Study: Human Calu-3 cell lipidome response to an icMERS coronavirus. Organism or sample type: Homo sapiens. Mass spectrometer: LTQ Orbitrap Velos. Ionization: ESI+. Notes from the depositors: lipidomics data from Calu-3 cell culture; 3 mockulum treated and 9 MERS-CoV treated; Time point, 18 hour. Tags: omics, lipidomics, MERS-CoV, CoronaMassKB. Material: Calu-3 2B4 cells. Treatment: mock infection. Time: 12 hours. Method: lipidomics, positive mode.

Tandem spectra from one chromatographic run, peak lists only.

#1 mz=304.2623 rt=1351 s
mz,intensity
173.097,8
174.100,12
177.091,3
178.094,4
201.128,46
202.131,100
219.138,4
220.142,7
286.223,2
287.237,5

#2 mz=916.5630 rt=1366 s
mz,intensity
337.025,2
393.087,6
525.182,24
581.244,100
637.307,31

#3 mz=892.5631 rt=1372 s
mz,intensity
256.264,13
337.024,2
393.087,6
525.181,23
581.244,100
637.307,32

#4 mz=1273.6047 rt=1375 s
mz,intensity
469.265,4
525.237,14
581.302,43
637.382,100

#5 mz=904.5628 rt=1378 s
mz,intensity
268.264,3
337.025,2
393.087,7
469.118,2
525.182,22
581.244,100
637.307,31

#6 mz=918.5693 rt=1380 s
mz,intensity
245.225,2
393.087,7
394.091,5
525.182,14
526.185,24
527.187,16
581.244,42
582.247,100
583.250,85
637.305,9
638.310,25
639.313,31

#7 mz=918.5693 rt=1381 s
mz,intensity
280.249,6
281.237,5
581.311,2
582.327,4
583.392,2
637.444,30
638.410,91
639.374,100

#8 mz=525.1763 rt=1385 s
mz,intensity
141.071,14
159.081,5
169.077,5
175.017,3
221.038,2
227.048,12
239.048,50
240.052,5
283.111,7
295.111,5
313.122,3
337.026,18
393.089,7
413.057,19
414.061,3
469.120,97
470.123,21
525.183,100

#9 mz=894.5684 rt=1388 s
mz,intensity
582.315,2
637.354,23
638.395,84
639.367,100
659.456,3

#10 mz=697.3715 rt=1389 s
mz,intensity
115.051,2
116.886,2
122.023,2
230.103,2
328.043,2
337.024,4
370.386,2
393.089,7
413.033,4
430.762,2
466.497,2
525.181,25
581.243,100
637.306,19
657.299,3
659.295,6

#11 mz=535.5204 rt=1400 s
mz,intensity
245.268,4
256.263,14
263.296,10
268.218,9
280.236,100
281.125,4
490.441,4
503.168,6
517.449,15
518.538,5
519.219,16

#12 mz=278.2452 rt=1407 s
mz,intensity
127.903,15
140.835,13
191.795,14
278.248,100

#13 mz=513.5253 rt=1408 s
mz,intensity
216.107,2
256.264,50
257.267,100
258.270,46
263.298,2
302.810,2
347.963,2

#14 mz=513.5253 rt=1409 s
mz,intensity
256.280,52
257.286,100
258.271,52

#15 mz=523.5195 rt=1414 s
mz,intensity
104.107,36
184.074,100
341.306,2
506.361,21

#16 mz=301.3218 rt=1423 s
mz,intensity
109.100,54
113.090,47
114.057,55
119.085,73
152.839,64
196.827,55
264.912,50
271.283,80
272.072,52
283.244,53
283.283,100

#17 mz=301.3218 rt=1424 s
mz,intensity
149.165,12
176.115,5
179.163,4
189.144,6
191.184,7
197.161,5
201.197,4
231.201,4
241.210,5
245.216,9
255.104,13
259.267,6
260.201,5
261.194,4
283.336,100
284.240,23
285.274,6
292.921,4

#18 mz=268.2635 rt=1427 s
mz,intensity
95.095,3
102.083,6
109.044,3
114.130,5
121.057,3
123.041,3
128.055,3
135.041,2
137.056,6
149.040,7
163.194,4
170.212,7
177.153,3
184.134,3
186.153,3
233.150,54
250.306,3
251.204,100

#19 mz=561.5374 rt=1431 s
mz,intensity
256.273,10
271.238,11
289.268,9
294.264,29
306.234,100
307.279,11
341.392,9
352.390,11
437.415,7
460.831,7
461.433,13
476.212,7
501.379,14
503.379,37
515.461,14
543.532,40
544.359,21
545.370,8

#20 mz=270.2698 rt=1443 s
mz,intensity
111.081,3
141.105,3
170.053,2
171.142,3
197.019,3
201.143,2
212.271,4
215.204,5
217.035,5
224.203,4
227.130,3
228.143,5
234.222,8
235.161,33
243.138,3
252.138,31
253.149,100
261.890,5

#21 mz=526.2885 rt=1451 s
mz,intensity
104.107,2
167.980,23
184.074,4
185.991,2
465.236,100
470.123,3
483.246,4
526.288,69

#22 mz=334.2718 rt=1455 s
mz,intensity
125.940,3
137.925,2
145.891,3
147.943,3
148.144,3
166.122,7
222.150,5
222.187,8
264.821,3
282.886,3
304.261,100
316.299,6
319.867,3
334.269,19

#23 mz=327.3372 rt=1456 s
mz,intensity
98.984,100
117.026,8
145.133,10
174.993,43
209.096,14
210.758,9
243.177,14
268.273,19
268.300,39
309.292,11
310.316,10

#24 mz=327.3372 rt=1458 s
mz,intensity
133.029,9
209.132,13
233.210,12
249.164,11
250.971,100
253.201,14
255.238,12
267.251,13
268.290,28
271.231,8
273.328,11
282.338,19
283.240,9
285.300,9
295.370,9
299.325,19
309.299,85
310.307,28

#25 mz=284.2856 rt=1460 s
mz,intensity
129.057,2
150.079,2
164.170,2
165.167,2
171.093,2
185.213,2
199.181,2
200.184,2
213.175,2
227.243,2
228.207,2
247.237,7
248.202,14
249.214,54
266.260,26
267.221,100

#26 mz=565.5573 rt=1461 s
mz,intensity
266.259,3
282.302,51
283.281,100
284.262,53

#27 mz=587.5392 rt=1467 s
mz,intensity
271.221,12
282.322,43
289.329,18
306.276,100
307.326,9
370.168,12
441.428,10
447.341,12
487.557,9
499.457,12
513.461,13
516.629,8
527.424,29
529.500,15
530.545,9
552.345,10
569.577,54
570.523,45

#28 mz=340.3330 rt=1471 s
mz,intensity
110.076,3
136.065,4
150.111,4
165.123,3
171.944,3
200.210,3
229.121,4
239.282,3
240.210,5
250.274,3
253.312,7
276.217,4
283.945,8
285.324,7
290.273,8
291.288,3
312.348,100
332.380,5

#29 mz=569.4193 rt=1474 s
mz,intensity
215.106,8
284.242,8
285.271,13
286.343,8
287.306,6
288.245,100
309.312,4
311.388,12
359.215,4
428.331,12
429.154,4
481.399,4
483.233,6
497.481,6
509.420,11
525.231,5
551.414,35
552.420,19

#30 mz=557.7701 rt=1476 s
mz,intensity
255.137,14
312.324,25
411.380,30
416.718,27
417.419,12
425.502,26
460.358,17
475.368,14
483.518,16
497.347,32
498.435,20
521.500,23
522.558,24
523.493,17
524.497,12
539.497,51
540.565,100
541.554,35

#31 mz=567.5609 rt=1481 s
mz,intensity
266.335,2
267.215,4
282.270,22
283.282,79
284.265,100
285.290,73
286.288,23
495.478,2
549.458,6
550.399,2

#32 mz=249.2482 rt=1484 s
mz,intensity
96.127,28
122.003,54
123.121,40
135.079,40
135.996,95
137.036,71
149.083,41
150.069,100
151.051,82
152.063,27
164.153,75
165.103,49
166.130,22
178.170,59
179.146,47
192.112,41
193.158,54
207.153,30

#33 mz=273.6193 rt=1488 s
mz,intensity
103.977,13
135.160,19
145.036,35
149.124,22
187.184,20
196.126,34
199.160,44
204.188,20
215.136,20
215.919,23
217.117,100
227.168,22
238.238,34
245.172,31
245.824,21
255.240,96
256.250,14
257.094,93

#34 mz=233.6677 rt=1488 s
mz,intensity
111.848,38
121.101,100
135.117,97
136.080,40
149.060,51
149.133,78
163.148,57
205.124,55

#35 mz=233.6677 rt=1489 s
mz,intensity
71.091,11
105.089,7
107.118,11
108.929,5
116.135,8
121.091,19
133.075,7
135.027,65
147.190,9
149.001,51
163.097,100
164.171,28
175.083,7
177.130,49
187.204,4
215.141,26
217.044,60

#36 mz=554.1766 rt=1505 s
mz,intensity
271.297,11
282.293,9
283.313,21
284.327,18
285.258,5
327.342,3
371.227,2
535.609,4
536.477,21
537.542,100

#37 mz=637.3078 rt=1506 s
mz,intensity
393.087,6
525.181,21
581.243,100
637.306,29

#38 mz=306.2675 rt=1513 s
mz,intensity
83.055,2
135.143,4
136.088,3
151.053,5
163.121,4
165.083,7
175.046,6
176.065,5
177.081,3
191.159,5
196.165,4
198.251,3
205.128,4
218.176,3
222.227,3
271.242,39
288.215,19
289.233,100

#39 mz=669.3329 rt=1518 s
mz,intensity
181.026,6
245.094,3
283.110,5
313.121,13
339.173,2
369.183,60
383.201,2
557.207,35
613.269,100
669.332,78

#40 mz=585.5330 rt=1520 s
mz,intensity
220.036,15
249.171,16
277.264,23
304.301,100
315.334,16
373.143,31
374.188,35
385.255,17
394.344,18
433.672,24
444.701,85
445.501,26
451.045,34
453.419,23
511.448,32
522.598,15
567.502,43
568.410,40

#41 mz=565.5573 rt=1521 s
mz,intensity
248.251,2
266.252,3
282.292,53
283.281,100
284.266,55

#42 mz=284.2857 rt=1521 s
mz,intensity
164.148,2
228.262,2
247.266,5
248.287,11
249.260,56
266.305,16
267.290,100

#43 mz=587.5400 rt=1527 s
mz,intensity
222.119,19
306.265,15
415.476,7
439.377,8
446.441,14
467.293,15
487.443,8
489.433,13
503.259,9
527.386,8
528.405,11
529.505,16
530.644,44
531.293,100
532.391,20
551.968,15
569.635,53
570.619,28

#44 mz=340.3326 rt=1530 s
mz,intensity
97.101,12
99.936,10
116.106,9
123.116,9
128.953,16
151.044,9
185.942,9
225.801,8
248.246,12
258.109,9
266.256,20
267.268,11
281.284,27
291.957,9
295.301,37
310.331,29
312.326,81
322.311,100

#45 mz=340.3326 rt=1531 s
mz,intensity
137.098,3
185.192,4
212.112,4
228.146,4
245.299,3
248.308,8
265.304,7
266.269,15
267.320,7
269.238,48
279.819,5
284.273,9
287.334,19
295.300,4
298.319,4
308.243,6
322.326,100
323.313,59

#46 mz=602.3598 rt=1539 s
mz,intensity
165.906,29
219.102,6
241.113,5
320.226,8
321.231,4
384.167,100
385.178,5
392.291,7
584.513,4

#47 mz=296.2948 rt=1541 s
mz,intensity
114.036,4
128.069,8
142.047,11
156.161,9
163.104,3
170.111,12
184.143,8
198.154,11
212.263,9
226.207,10
240.240,9
243.219,4
247.239,26
261.206,12
265.277,26
278.270,12
279.224,100
296.297,52

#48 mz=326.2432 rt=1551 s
mz,intensity
88.070,11
175.007,2
209.167,4
251.028,15
252.198,4
266.221,4
267.319,8
268.281,2
281.318,5
290.364,9
291.285,4
298.339,87
308.316,100
309.324,17

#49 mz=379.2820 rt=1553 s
mz,intensity
123.111,6
163.020,3
193.023,7
233.091,4
237.202,5
267.207,4
291.249,3
295.359,4
313.067,3
319.235,6
320.336,15
321.160,5
323.365,6
337.329,11
338.364,3
343.296,16
361.283,100
362.366,5

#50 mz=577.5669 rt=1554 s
mz,intensity
265.310,7
282.326,39
296.255,87
297.331,8
308.309,24
313.256,7
360.272,12
461.458,6
492.380,9
493.299,13
503.573,13
519.296,14
531.613,8
542.529,6
559.552,100
560.625,48
561.605,8
569.262,38

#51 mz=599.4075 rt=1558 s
mz,intensity
124.036,4
128.954,7
137.119,4
154.156,3
164.116,4
201.002,3
207.829,3
219.174,86
220.178,100
221.181,38
260.033,3
290.955,4
339.998,4
461.331,4
513.433,4

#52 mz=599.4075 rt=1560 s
mz,intensity
219.104,74
220.102,100
221.097,46
526.378,5
539.412,3
540.468,3
541.589,2
581.595,26
582.460,32
591.228,5

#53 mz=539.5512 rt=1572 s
mz,intensity
104.107,13
128.953,5
184.074,30
185.077,5
258.105,2
270.279,100
507.869,2
521.382,4

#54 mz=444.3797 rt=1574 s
mz,intensity
108.852,8
120.967,11
138.906,7
176.993,100
177.866,8
195.024,9
207.811,8
231.771,9
283.282,7
311.296,22
327.022,9
365.305,10
433.723,7
444.385,26

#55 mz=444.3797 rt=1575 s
mz,intensity
155.105,12
176.993,78
259.128,11
311.361,40
360.186,10
363.322,10
365.392,17
366.074,10
368.263,12
381.176,15
384.322,20
388.206,14
399.344,24
400.072,11
409.147,21
426.238,54
427.307,100
429.247,34

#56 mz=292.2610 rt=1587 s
mz,intensity
71.076,5
81.091,8
111.102,5
123.143,5
125.128,5
137.098,11
149.188,7
151.107,6
165.117,6
166.971,17
177.211,8
181.216,5
193.218,6
219.248,5
233.285,4
257.299,6
275.318,100
276.199,22

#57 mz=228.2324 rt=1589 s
mz,intensity
95.017,3
97.089,5
102.111,2
109.095,4
135.059,3
151.117,3
155.102,2
175.066,45
193.123,98
210.193,25
211.125,100

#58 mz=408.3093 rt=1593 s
mz,intensity
220.253,10
221.215,50
222.156,7
248.204,5
249.210,17
250.275,51
266.227,37
326.247,4
334.307,10
348.302,12
350.343,6
362.369,43
363.277,100
373.154,6
390.367,37
391.388,61
400.418,5
406.426,15

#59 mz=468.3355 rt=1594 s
mz,intensity
164.920,2
294.316,52
295.319,43
296.323,100
312.326,22
313.330,20
314.333,52
392.293,3
393.295,5
394.299,18
448.320,3
449.322,4
450.325,56
468.336,71

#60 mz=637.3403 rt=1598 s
mz,intensity
165.031,14
229.099,3
239.084,2
241.063,8
297.125,11
337.024,2
353.188,100
393.087,6
525.160,8
525.225,23
581.208,14
581.286,93
637.343,100
